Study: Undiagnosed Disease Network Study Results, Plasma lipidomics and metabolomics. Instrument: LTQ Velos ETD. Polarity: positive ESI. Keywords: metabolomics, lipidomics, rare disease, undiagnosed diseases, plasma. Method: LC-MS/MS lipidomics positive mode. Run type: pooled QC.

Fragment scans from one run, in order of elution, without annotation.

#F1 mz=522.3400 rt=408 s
m/z,Relative
104.1068,357
105.1101,109
184.0733,1000
185.0770,352
186.0777,206
503.3324,40
504.3353,80
522.3455,143

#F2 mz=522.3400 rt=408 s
m/z,Relative
184.0598,291
185.0606,91
503.3704,1000
504.3323,455

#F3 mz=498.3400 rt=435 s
m/z,Relative
184.0733,1000
185.0770,360
186.0777,299

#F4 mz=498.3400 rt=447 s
m/z,Relative
104.1069,352
105.1102,114
184.0734,1000
185.0771,336
186.0779,164
479.3320,57
480.3362,64
498.3461,140

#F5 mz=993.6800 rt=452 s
m/z,Relative
104.1069,619
105.1102,118
184.0735,1000
185.0772,196
186.0780,67
478.3293,91
479.3329,124
480.3361,75
496.3404,517
497.3436,754
498.3462,510

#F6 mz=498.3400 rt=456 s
m/z,Relative
104.1068,376
105.1101,118
184.0732,1000
185.0770,342
186.0777,183
479.3322,47
480.3351,68
498.3458,166

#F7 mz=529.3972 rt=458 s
m/z,Relative
184.1287,379
511.4978,1000
512.2246,166

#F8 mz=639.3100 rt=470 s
m/z,Relative
393.0865,49
394.0899,90
395.0919,69
526.1841,163
527.1868,307
582.2467,255
583.2494,1000
639.3119,165

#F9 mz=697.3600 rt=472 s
m/z,Relative
573.2310,53
637.3285,316
638.4149,81
659.3199,1000
660.3596,257
667.5005,54
679.5531,46
688.3032,112

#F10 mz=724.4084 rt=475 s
m/z,Relative
621.3302,60
637.3461,1000
638.3891,114
675.5409,65
690.4974,55
693.9145,58
702.4608,78
706.6324,83
707.6859,46

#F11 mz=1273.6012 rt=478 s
m/z,Relative
525.1580,166
581.2341,394
637.3240,1000

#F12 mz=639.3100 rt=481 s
m/z,Relative
394.0892,82
395.0920,66
526.1833,124
527.1866,278
582.2462,205
583.2491,1000
639.3114,136

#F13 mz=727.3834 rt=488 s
m/z,Relative
128.9535,333
369.1822,333
425.1590,120
557.2064,179
613.2691,722
614.2743,74
669.3310,1000
670.3358,137
727.3816,67

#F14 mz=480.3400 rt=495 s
m/z,Relative
104.1069,126
181.0261,32
184.0736,39
240.0999,61
308.2953,15
339.2893,261
480.3445,1000

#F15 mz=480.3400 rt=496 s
m/z,Relative
104.0852,41
339.2780,305
462.2720,1000

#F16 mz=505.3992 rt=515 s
m/z,Relative
129.0486,82
181.0373,89
225.1643,96
240.1814,146
319.7823,66
375.3826,75
377.4574,68
393.4322,63
419.8008,64
431.3190,70
445.4195,145
447.3112,332
459.4978,89
469.4456,670
487.4215,1000
488.3256,83
489.2018,79
497.1200,222

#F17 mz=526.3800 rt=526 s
m/z,Relative
104.1068,48
184.0735,1000
185.0771,395
186.0779,278

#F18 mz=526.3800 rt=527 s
m/z,Relative
184.0872,703
185.1138,339
186.0721,214
508.4459,1000
509.5660,61

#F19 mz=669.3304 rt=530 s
m/z,Relative
181.0261,161
245.0939,63
283.1096,118
313.1202,292
369.1823,1000
557.2063,518
613.2689,943
669.3304,404

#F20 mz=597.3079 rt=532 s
m/z,Relative
300.2859,74
319.2779,67
395.2851,68
403.4267,98
404.4272,352
497.4985,97
512.2938,100
513.2317,75
515.2439,96
537.2473,113
539.2185,263
540.2413,85
544.4688,220
553.5239,92
561.9941,104
578.8424,101
579.5870,1000
580.5151,91

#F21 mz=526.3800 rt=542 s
m/z,Relative
104.1069,407
105.1102,121
184.0735,1000
185.0771,356
186.0779,244
507.3643,44
508.3670,115
526.3776,241

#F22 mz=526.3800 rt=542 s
m/z,Relative
184.0917,297
185.0751,92
507.4564,1000
508.3140,306

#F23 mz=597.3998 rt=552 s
m/z,Relative
219.1508,1000
524.2341,70
579.4260,156
580.4601,124

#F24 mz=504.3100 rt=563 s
m/z,Relative
341.3054,45
443.2538,134
461.2641,1000
504.3061,148

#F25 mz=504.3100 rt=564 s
m/z,Relative
443.2151,1000
461.2156,952
486.2783,177

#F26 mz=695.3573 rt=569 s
m/z,Relative
413.3706,167
457.2141,346
532.9561,167
552.8903,174
569.4923,164
610.1812,553
613.2455,294
621.4673,679
632.3376,230
634.4180,219
635.4222,298
636.6515,253
637.5161,1000
659.4241,501
665.2609,278
676.7907,205
677.5043,678
678.3660,154

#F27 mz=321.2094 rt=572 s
m/z,Relative
109.0890,85
145.0982,54
149.0916,199
177.1655,97
191.1158,79
236.0732,70
257.1147,54
261.2144,219
263.1609,244
265.3047,113
275.2094,91
278.0275,63
279.2968,87
280.2702,77
285.2703,136
286.1029,178
292.3573,124
303.3050,1000

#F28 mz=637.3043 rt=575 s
m/z,Relative
336.9579,198
356.1809,53
393.0180,620
413.0867,64
449.0898,49
469.1010,130
525.1647,225
581.2131,1000
629.0137,170

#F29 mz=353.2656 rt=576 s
m/z,Relative
123.1567,74
168.1908,75
183.1855,80
193.2152,85
198.9288,70
225.1207,70
233.2509,90
235.1771,76
261.2808,78
279.2278,189
293.1879,176
295.3443,147
297.2567,184
306.3481,82
309.2465,226
311.3472,141
317.2416,314
335.3298,1000

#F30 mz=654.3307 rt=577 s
m/z,Relative
295.1942,41
296.1977,44
329.0971,85
330.1001,81
409.0634,82
410.0675,69
541.1566,157
542.1599,446
597.2194,128
598.2229,1000
637.3054,90

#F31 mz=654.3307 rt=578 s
m/z,Relative
542.1368,94
597.2560,145
598.2265,1000
637.3081,960

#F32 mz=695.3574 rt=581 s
m/z,Relative
327.2244,175
413.2726,248
453.3049,162
457.1609,184
569.1533,239
577.3196,180
609.7726,182
610.3737,186
611.1602,199
613.3837,535
620.8241,249
635.3520,591
636.1857,210
637.4888,1000
651.2491,307
659.5049,295
677.5385,747
678.5279,578

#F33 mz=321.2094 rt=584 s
m/z,Relative
97.8701,93
123.1667,77
177.1929,97
191.1625,81
209.0968,74
220.1829,95
223.1075,126
233.1390,88
237.0255,166
239.0720,81
253.1481,97
261.0226,75
263.0883,267
265.1974,84
275.2643,307
279.2237,235
303.2172,1000
304.2300,238

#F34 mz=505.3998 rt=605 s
m/z,Relative
110.0218,164
128.9537,469
133.0858,354
237.1842,201
251.2007,242
265.2162,214
274.2460,151
299.0868,164
307.2621,197
340.9099,152
348.0767,166
361.3125,179
371.1610,447
445.4035,269
456.8027,155
459.4154,283
469.4039,1000
487.4156,778

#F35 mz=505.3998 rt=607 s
m/z,Relative
348.3881,62
371.1327,54
375.6706,62
389.2930,47
393.1320,89
405.2895,44
407.3401,57
420.9665,42
444.3195,92
445.4715,57
447.0858,122
459.4779,83
468.8910,65
469.5017,316
487.4086,1000
496.7845,645
497.3926,162
499.3820,72

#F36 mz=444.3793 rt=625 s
m/z,Relative
173.1756,349
314.3439,162
325.1658,207
329.1003,173
359.2232,1000
360.2079,163
362.0818,329
363.0783,472
385.2943,583
386.3326,692
387.0777,374
400.0673,305
401.1396,300
402.2511,316
404.3757,169
426.5048,415
427.3205,876
429.2412,194

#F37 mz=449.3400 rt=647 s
m/z,Relative
129.0071,187
141.1869,296
143.1080,177
290.0359,375
291.1371,177
308.1459,184
309.2871,179
349.2455,130
365.0948,185
367.1154,397
389.0741,304
391.1175,264
417.2826,138
430.1325,159
431.3153,1000
432.2549,168
433.3000,172
440.4727,250

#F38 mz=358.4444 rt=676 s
m/z,Relative
143.0792,172
227.2244,218
255.2163,419
259.2468,152
272.9768,180
286.3304,152
297.3602,155
298.2732,363
299.2559,435
302.2888,151
304.1960,222
313.0357,507
315.1683,175
316.2775,167
326.4037,1000
331.1306,200
340.2869,719
341.2310,238

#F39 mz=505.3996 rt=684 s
m/z,Relative
329.2250,172
445.2329,53
447.2631,114
465.1165,56
469.4784,73
487.3148,140
488.4302,54
496.8302,1000
497.4607,329

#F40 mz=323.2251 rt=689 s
m/z,Relative
123.1282,89
137.0547,41
168.1910,93
169.1658,64
263.2373,209
273.2503,46
281.1755,85
295.3379,67
304.2993,46
305.3168,1000
306.2338,130

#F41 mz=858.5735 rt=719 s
m/z,Relative
643.4938,843
679.0460,578
720.6368,350
741.4297,346
757.1485,271
771.7565,319
773.3702,1000
774.2295,338
776.3096,578
777.2186,900
778.0873,343
790.9956,259
796.2653,410
798.5378,357
799.4710,463
800.4202,496
832.1857,298
840.9072,752

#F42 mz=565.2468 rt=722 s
m/z,Relative
215.0924,51
241.1336,45
271.1608,111
279.0528,68
335.1225,200
453.0838,78
509.1646,1000

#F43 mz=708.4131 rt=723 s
m/z,Relative
93.8861,53
103.0022,72
111.1192,58
137.8338,59
198.0980,55
258.7248,68
301.0941,69
366.3506,71
424.9053,55
433.1591,82
453.1109,86
454.1057,86
509.1899,251
553.2471,70
565.2380,155
621.3107,1000
702.1738,59

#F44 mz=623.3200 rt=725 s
m/z,Relative
223.0267,44
280.0923,43
296.0672,51
321.0331,55
351.1659,52
352.1900,67
377.1200,123
378.0969,102
433.1788,685
434.1760,1000
435.1605,209
453.1457,43
454.1534,76
509.2342,54
510.2088,186
511.2025,46
566.2836,245
567.3470,80

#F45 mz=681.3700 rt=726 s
m/z,Relative
262.3142,130
428.1317,63
500.5787,177
501.6505,182
516.5145,64
518.6192,80
546.9200,182
595.3669,60
596.2391,65
599.4298,139
621.2559,258
622.3790,1000
623.4869,116
637.2224,74
639.4964,54
663.3873,160
664.7040,120
673.0547,583

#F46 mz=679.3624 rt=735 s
m/z,Relative
291.2240,76
295.1794,68
373.1879,61
401.0513,51
578.7334,54
590.1548,75
594.0409,198
594.9873,199
597.2925,266
611.2737,161
618.8057,171
619.5069,241
620.3591,77
621.2715,298
635.3108,106
637.9634,53
661.5020,495
662.4765,1000

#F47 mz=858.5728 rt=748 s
m/z,Relative
525.0258,166
657.2784,168
688.8047,175
720.4653,1000
771.5706,198
772.9349,489
773.5691,271
774.2214,447
775.3427,234
777.2296,282
798.4261,358
799.5478,408
800.7581,301
814.5152,462
815.2144,179
816.3063,152
828.4348,383
840.6481,510

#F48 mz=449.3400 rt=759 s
m/z,Relative
99.1039,153
128.9906,158
141.1710,284
142.1622,300
290.1408,375
291.1976,521
308.2583,203
309.1724,113
363.1133,117
364.1094,209
365.0718,174
367.0859,247
389.1393,159
391.0342,308
404.6547,212
413.2498,228
431.3375,1000
432.0165,182

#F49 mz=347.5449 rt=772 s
m/z,Relative
219.8788,43
262.8129,91
265.9995,68
289.1327,75
291.2082,1000
292.2321,188
329.2845,205

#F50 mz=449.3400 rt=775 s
m/z,Relative
99.1088,137
128.8307,275
141.0083,450
199.1670,111
290.3019,384
291.2214,259
308.2266,335
364.0896,108
365.1658,203
380.9306,113
390.3133,295
391.3013,322
404.9217,136
407.4875,126
413.2747,309
431.4421,1000
432.3660,140
433.2555,110

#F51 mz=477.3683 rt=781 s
m/z,Relative
93.9331,60
128.9534,1000
164.9198,158
182.7966,57
184.9748,61
202.7595,63
225.0381,60
225.9230,72
245.0340,76
343.1294,114
346.1353,69
352.2381,50
352.2563,51
357.1476,242
391.4412,61
414.9550,60

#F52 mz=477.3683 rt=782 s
m/z,Relative
128.9856,353
185.1712,95
301.3250,160
357.1987,175
392.3050,123
393.1457,249
395.3727,116
417.1519,184
418.3802,105
419.2266,393
420.2560,98
432.9883,86
437.2162,103
458.2948,75
459.4568,576
460.3042,1000
463.1416,77
469.1633,91

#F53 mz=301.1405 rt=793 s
m/z,Relative
152.0989,84
172.0719,68
173.0556,100
189.1873,148
205.2318,241
209.0555,82
219.0798,59
230.9391,60
241.1057,296
242.8524,184
245.0874,248
255.1542,160
256.2711,86
257.2357,81
259.0975,145
283.2815,1000
284.3056,718
301.1450,904

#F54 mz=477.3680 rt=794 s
m/z,Relative
128.9535,1000
133.0839,65
164.9202,184
195.0859,49
301.2156,64
337.7438,54
339.6810,55
357.1470,281
381.2152,60
434.8591,52
444.2712,51
444.3253,44

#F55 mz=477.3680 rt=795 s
m/z,Relative
128.9891,312
301.2066,128
357.1921,170
371.1555,250
382.2795,116
392.0658,226
392.9973,149
395.0540,373
401.4819,261
417.1483,411
418.2519,227
419.1901,771
420.1078,145
433.1498,236
435.2276,154
436.8770,160
459.3374,1000
460.3488,560

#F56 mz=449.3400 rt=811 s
m/z,Relative
86.0661,189
128.9864,203
141.0258,515
142.1865,735
289.9999,722
291.2165,402
309.2101,362
337.2003,200
362.8306,163
364.1278,150
367.0081,298
389.0410,441
390.1956,349
391.0767,370
405.0391,211
431.2509,1000
433.2612,244
440.4644,144

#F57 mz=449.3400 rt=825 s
m/z,Relative
134.0950,186
289.1640,266
290.1558,553
291.2209,486
307.3287,173
308.2673,520
309.1831,353
347.3539,139
364.0844,280
365.0066,294
368.1705,127
376.2835,143
381.0457,229
389.2701,698
391.4519,126
392.2594,146
413.3820,333
431.3890,1000

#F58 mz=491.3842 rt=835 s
m/z,Relative
239.1288,53
409.0460,72
417.2070,47
423.1643,47
431.2498,56
433.2462,180
473.3158,209
483.0080,1000
483.7332,45
491.3863,113

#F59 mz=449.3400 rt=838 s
m/z,Relative
85.1206,370
99.1049,223
128.9694,238
143.1351,386
289.2082,390
290.1867,739
291.0870,1000
308.2427,329
309.1232,479
366.9349,211
381.0838,298
387.1321,230
389.3224,603
391.2101,325
393.1487,219
407.2898,229
408.1411,215
431.3472,747

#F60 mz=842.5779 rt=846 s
m/z,Relative
263.9529,102
485.5326,98
527.6398,102
602.0969,99
656.3858,171
657.7429,102
722.9227,127
738.5280,107
757.6456,1000
760.1981,124
766.6776,136
771.7740,108
782.7582,357
783.5905,110
784.6591,124
785.3249,133
790.5682,124
822.3551,133
